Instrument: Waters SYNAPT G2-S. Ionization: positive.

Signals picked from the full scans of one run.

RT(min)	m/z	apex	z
5.12	159.957	1.1e3	-
5.12	117.935	7.3e2	-
5.12	479.191	6.3e2	-
5.12	116.952	4.6e2	-
5.12	102.014	4.3e2	-
5.18	203.107	4.7e3	-
5.18	227.128	2.0e3	-
5.18	455.189	2.0e3	-
5.18	251.164	1.7e3	-
5.18	112.957	7.7e2	-
5.18	471.182	7.6e2	-
5.18	254.144	5.3e2	-
5.18	167.107	4.7e2	-
5.26	181.086	2.0e3	-
5.26	125.987	1.1e3	-
5.26	126.972	9.5e2	-
5.26	145.931	3.4e2	-
5.26	136.048	2.6e2	-
5.32	443.129	3.4e3	-
5.32	385.146	2.8e3	-
5.32	113.964	2.2e3	-
5.32	205.122	2.0e3	-
5.32	471.219	1.9e3	-
5.32	223.132	1.6e3	-
5.32	219.060	1.6e3	-
5.32	438.119	1.2e3	-
5.32	144.993	7.5e2	-
5.32	489.190	6.2e2	-
5.32	194.118	6.0e2	-
5.32	191.942	4.2e2	-
5.32	305.175	3.8e2	-
5.32	179.918	3.7e2	-
5.37	409.182	1.1e3	-
5.37	151.923	7.9e2	-
5.37	167.918	5.4e2	-
5.37	136.931	5.3e2	-
5.37	245.894	4.5e2	-
5.45	429.173	4.1e3	-
5.45	303.170	3.2e3	-
5.45	195.912	3.0e3	-
5.45	180.102	2.9e3	-
5.45	306.097	2.2e3	-
5.45	383.132	1.8e3	-
5.45	271.207	1.2e3	-
5.45	283.166	8.8e2	-
5.45	218.929	7.3e2	-
5.45	209.938	7.0e2	-
5.45	208.944	6.0e2	-
5.45	181.933	3.3e2	-
5.45	110.010	3.2e2	-
5.51	235.169	3.3e3	-
5.51	217.159	2.8e3	-
5.51	297.167	2.4e3	1
5.51	223.094	1.5e3	-
5.51	117.960	4.7e2	-
5.59	370.223	1.3e3	-
5.59	279.094	1.0e3	-
5.59	158.962	8.5e2	-
5.59	465.171	3.8e2	-
5.65	407.131	3.2e3	-
5.65	133.065	2.1e3	-
5.65	137.060	2.1e3	-
5.65	261.112	2.1e3	-
5.65	316.211	1.0e3	-
5.65	213.127	8.1e2	-
5.65	331.209	5.5e2	-
5.73	401.177	4.5e3	-
5.73	225.147	2.1e3	-
5.73	199.112	1.3e3	-
5.73	227.107	1.0e3	-
5.73	273.167	8.7e2	-
5.73	171.100	3.0e2	-
5.79	425.141	3.8e3	-
5.79	399.162	2.9e3	-
5.79	251.164	1.0e3	-
5.79	141.959	1.0e3	-
5.79	425.119	8.0e2	-
5.79	100.957	7.1e2	-
5.79	131.951	5.4e2	-
5.84	345.188	4.5e3	-
5.84	115.965	9.1e2	-
5.92	227.128	3.6e3	-
5.92	387.162	3.3e3	-
5.92	221.116	2.4e3	-
5.92	211.132	8.3e2	-
5.98	187.112	4.5e3	-
5.98	183.117	4.1e3	-
5.98	157.101	3.3e3	-
5.98	335.148	2.9e3	-
5.98	149.060	2.4e3	-
5.98	141.018	1.9e3	-
5.98	239.179	1.3e3	-
5.98	385.126	1.0e3	-
5.98	301.077	7.8e2	-
6.06	411.200	4.4e3	-
6.06	229.123	3.2e3	-
6.06	163.112	2.9e3	-
6.06	223.097	1.8e3	-
6.06	236.168	1.1e3	-
6.06	309.112	8.8e2	-
6.06	525.232	5.0e2	-
6.12	469.168	3.1e3	-
6.12	217.122	2.9e3	-
6.12	123.081	2.3e3	-
6.12	316.194	1.6e3	-
6.12	122.028	8.7e2	-
6.20	263.089	4.1e3	-
6.20	427.156	3.4e3	-
6.20	221.154	3.0e3	-
6.20	311.145	3.0e3	-
6.20	433.145	2.6e3	-
6.20	161.096	2.6e3	-
6.20	397.183	2.6e3	-
6.20	121.065	2.5e3	-
6.20	471.219	1.7e3	-
6.20	159.081	1.7e3	-
6.20	142.078	1.3e3	-
6.26	449.178	3.8e3	-
6.26	175.112	3.6e3	-
6.26	351.141	3.5e3	-
6.26	379.138	3.5e3	-
6.26	324.181	3.1e3	-
6.26	273.184	2.4e3	-
6.26	263.126	1.8e3	-
6.26	233.154	1.7e3	-
6.26	379.173	1.2e3	-
6.32	297.167	3.7e3	-
6.32	379.210	2.8e3	-
6.32	301.182	2.7e3	-
6.32	211.148	2.3e3	-
6.32	163.148	2.1e3	-
6.32	225.164	2.0e3	-
6.32	215.143	1.9e3	-
6.32	251.164	1.4e3	-
6.32	397.256	1.3e3	-
6.41	491.266	4.8e3	-
6.41	133.102	4.4e3	-
6.41	319.162	3.4e3	-
6.41	203.071	3.2e3	-
6.41	395.240	3.1e3	-
6.41	118.066	3.1e3	-
6.41	237.111	3.0e3	-
6.41	153.070	2.8e3	-
6.41	171.117	2.6e3	-
6.41	152.063	2.5e3	-
6.41	137.096	2.4e3	-
6.41	527.245	2.3e3	-
6.41	168.081	2.3e3	-
6.41	309.167	2.2e3	-
6.41	141.070	2.2e3	-
6.41	185.133	1.9e3	-
6.41	165.070	1.8e3	-
6.41	322.202	1.6e3	-
6.41	495.219	1.5e3	-
6.41	307.152	1.1e3	-
6.47	249.185	4.2e3	-
6.47	342.227	3.1e3	-
6.47	239.164	2.6e3	-
6.47	197.132	1.8e3	-
6.47	293.211	1.1e3	-
6.55	349.198	4.6e3	-
6.55	305.173	4.0e3	-
6.55	441.173	3.1e3	-
6.55	533.236	2.9e3	-
6.55	275.201	2.7e3	-
6.55	249.148	2.3e3	-
6.55	231.174	1.4e3	-
6.55	291.195	1.3e3	-
6.61	451.157	4.1e3	-
6.61	233.117	4.0e3	-
6.61	247.169	3.7e3	-
6.61	377.194	3.6e3	-
6.61	481.204	3.2e3	-
6.61	109.102	3.2e3	-
6.61	427.193	3.1e3	-
6.61	337.162	3.0e3	-
6.61	383.108	3.0e3	-
6.61	365.194	2.9e3	-
6.61	130.050	2.8e3	-
6.61	219.138	2.7e3	-
6.61	261.147	2.3e3	-
6.61	172.976	2.0e3	-
6.61	259.169	1.9e3	-
6.61	189.128	1.6e3	-
6.61	531.220	1.6e3	-
6.61	423.199	1.2e3	-
6.61	321.204	7.9e2	-
6.69	107.086	4.7e3	-
6.69	263.163	3.4e3	-
6.69	339.178	2.2e3	-
6.69	349.163	1.9e3	-
6.69	333.205	1.5e3	-
6.69	229.159	1.3e3	-
6.69	279.093	1.3e3	-
6.69	315.196	1.2e3	-
6.75	147.117	3.9e3	-
6.75	197.081	3.8e3	-
6.75	433.184	3.7e3	-
6.75	375.178	3.2e3	-
6.75	215.106	2.3e3	-
6.75	393.188	2.2e3	-
6.75	245.154	1.9e3	-
6.75	429.210	1.8e3	-
6.75	428.279	1.7e3	-
6.75	347.184	1.7e3	-
6.75	415.229	1.4e3	-
6.75	389.193	9.3e2	-
6.81	483.219	4.3e3	-
6.81	307.189	3.9e3	-
6.81	317.136	3.9e3	-
6.81	407.204	3.1e3	-
6.81	259.132	2.6e3	-
6.81	539.283	2.1e3	-
6.81	261.184	2.0e3	-
6.81	193.122	2.0e3	-
6.81	167.086	1.9e3	-
6.81	335.182	1.6e3	-
6.81	373.199	1.5e3	-
6.89	393.224	4.7e3	-
6.89	342.173	4.7e3	-
6.89	217.159	3.9e3	-
6.89	363.178	3.1e3	-
6.89	353.193	3.0e3	-
6.89	149.133	2.8e3	-
6.89	289.217	2.8e3	-
6.89	241.195	2.7e3	-
6.89	227.179	2.6e3	-
6.89	379.244	2.5e3	-
6.89	213.164	2.4e3	-
6.89	175.148	2.2e3	-
6.89	257.190	2.2e3	-
6.89	375.214	1.8e3	-
6.89	551.245	1.2e3	-
6.95	321.168	4.6e3	-
6.95	195.138	3.9e3	-
6.95	309.204	3.8e3	-
6.95	183.119	3.7e3	-
6.95	319.189	3.6e3	-
6.95	509.234	3.2e3	-
6.95	519.219	3.0e3	-
6.95	339.268	2.9e3	-
6.95	391.209	2.7e3	-
6.95	549.304	1.5e3	-
6.95	425.214	1.4e3	-
6.95	345.167	1.0e3	-
7.03	407.167	3.0e3	-
7.03	487.249	2.8e3	-
7.03	233.190	2.6e3	-
7.03	355.208	1.6e3	-
7.03	405.263	1.6e3	-
7.03	421.219	1.4e3	-
7.03	359.220	9.8e2	-
7.03	285.185	9.2e2	-
7.09	291.231	3.9e3	-
7.09	223.133	3.8e3	-
7.09	213.147	2.6e3	-
7.09	335.221	2.1e3	-
7.09	567.275	1.9e3	-
7.09	463.192	1.9e3	-
7.09	481.240	1.8e3	-
7.17	479.274	3.4e3	-
7.17	413.266	3.3e3	1
7.17	523.288	3.1e3	-
7.17	537.266	2.4e3	-
7.17	453.246	1.8e3	-
7.17	435.237	1.6e3	-
7.23	384.274	2.9e3	-
7.23	331.266	1.5e3	-
7.23	315.193	5.8e2	-
7.29	467.224	4.2e3	-
7.29	267.193	3.3e3	-
7.29	289.177	3.1e3	-
7.29	191.180	2.5e3	-
7.29	459.198	2.5e3	-
7.29	415.321	1.9e3	-
7.29	319.226	1.8e3	-
7.29	519.255	1.7e3	-
7.29	243.211	1.5e3	-
7.29	439.087	1.2e3	-
7.29	271.242	7.0e2	-
7.37	493.239	1.3e3	-
7.37	279.194	1.2e3	-
7.37	439.230	9.2e2	-
7.37	308.206	8.7e2	-
7.37	491.223	8.1e2	-
7.43	517.238	1.5e3	-
7.43	140.069	1.3e3	-
7.43	511.228	5.7e2	-
7.43	553.261	4.7e2	-
7.51	249.185	3.6e3	-
7.51	495.255	2.7e3	-
7.51	271.188	1.5e3	-
7.51	485.269	1.4e3	-
7.51	407.202	1.1e3	-
7.51	507.251	1.1e3	1
7.51	361.197	6.8e2	-
7.57	419.203	2.7e3	-
7.57	551.281	1.7e3	-
7.57	405.227	1.1e3	-
7.57	441.186	8.5e2	-
7.57	464.282	7.1e2	-
7.57	507.260	6.1e2	-
7.57	408.180	4.8e2	-
7.65	405.223	2.1e3	-
7.65	293.210	1.0e3	-
7.65	497.274	8.9e2	-
7.65	505.276	7.4e2	-
7.65	213.111	3.7e2	-
7.71	635.374	3.1e3	-
7.71	581.328	1.7e3	-
7.71	433.182	1.2e3	-
7.71	559.360	7.3e2	-
7.77	447.269	3.3e2	-
7.84	219.175	4.5e3	-
7.84	491.261	1.6e3	-
7.84	535.287	1.3e3	-
7.84	173.097	2.5e2	-
7.90	421.219	2.4e3	-
7.90	350.254	2.1e3	1
7.90	443.201	1.2e3	-
7.90	243.884	6.1e2	-
7.90	331.210	5.6e2	-
7.90	194.120	5.6e2	-
7.90	305.172	4.9e2	-
7.90	143.982	4.8e2	-
7.90	112.968	3.7e2	-
7.90	239.089	3.1e2	-
7.90	221.115	2.3e2	-
7.98	115.965	2.8e3	-
7.98	259.167	9.1e2	-
7.98	104.955	2.5e2	-
7.98	489.195	1.6e2	-
8.04	149.097	1.9e3	-
8.04	305.211	1.2e3	-
8.04	100.510	5.6e2	-
8.04	235.206	4.2e2	-
8.04	285.203	3.5e2	-
8.12	337.236	2.8e3	-
8.12	119.086	2.2e3	-
8.12	239.162	2.1e3	-
8.12	258.280	8.1e2	-
8.12	166.086	5.3e2	-
8.12	101.965	5.1e2	-
8.12	311.124	3.7e2	-
8.12	331.187	3.5e2	-
8.12	226.160	3.4e2	-
8.12	313.179	3.2e2	-
8.12	138.973	2.3e2	-
8.12	245.100	2.3e2	-
8.12	178.123	1.8e2	-
8.17	117.960	1.2e3	-
8.17	307.188	1.1e3	-
8.17	102.955	6.1e2	-
8.17	167.986	4.7e2	-
8.17	351.211	3.4e2	-
8.17	289.126	2.2e2	-
8.23	100.957	3.7e3	-
8.23	143.959	7.3e2	-
8.23	215.889	4.7e2	-
8.23	193.133	2.8e2	-
8.23	141.069	2.5e2	-
8.23	134.069	2.0e2	-
8.23	136.113	1.9e2	-
8.31	367.245	7.1e2	-
8.31	236.169	3.4e2	-
8.37	286.310	8.3e2	-
8.37	147.117	7.4e2	-
8.37	325.195	4.0e2	-
8.37	261.130	3.5e2	-
8.37	133.976	3.3e2	-
8.37	229.155	1.5e2	-
8.45	436.344	7.7e2	-
8.45	194.117	7.3e2	-
8.45	385.178	5.3e2	-
8.50	153.067	3.2e2	-
8.50	182.962	3.1e2	-
8.50	123.092	2.6e2	-
8.50	127.967	2.1e2	-
8.50	111.093	1.9e2	-
8.58	165.991	8.7e2	-
8.58	174.090	3.6e2	-
8.58	101.958	3.0e2	-
8.64	273.169	2.7e3	-
8.64	360.362	1.7e3	-
8.64	226.952	3.3e2	-
8.70	124.965	2.5e3	-
8.70	381.109	2.5e3	-
8.70	126.960	1.1e3	-
8.70	105.034	4.3e2	-
8.77	357.261	2.1e3	-
8.77	269.209	1.9e3	-
8.77	401.287	1.6e3	-
8.77	116.973	4.4e2	-
8.83	591.318	4.4e3	-
8.83	313.235	3.8e3	-
8.83	149.024	2.8e3	-
8.83	219.175	7.0e2	-
8.91	670.381	2.4e3	-
8.91	801.459	1.3e3	-
8.91	500.296	6.9e2	-
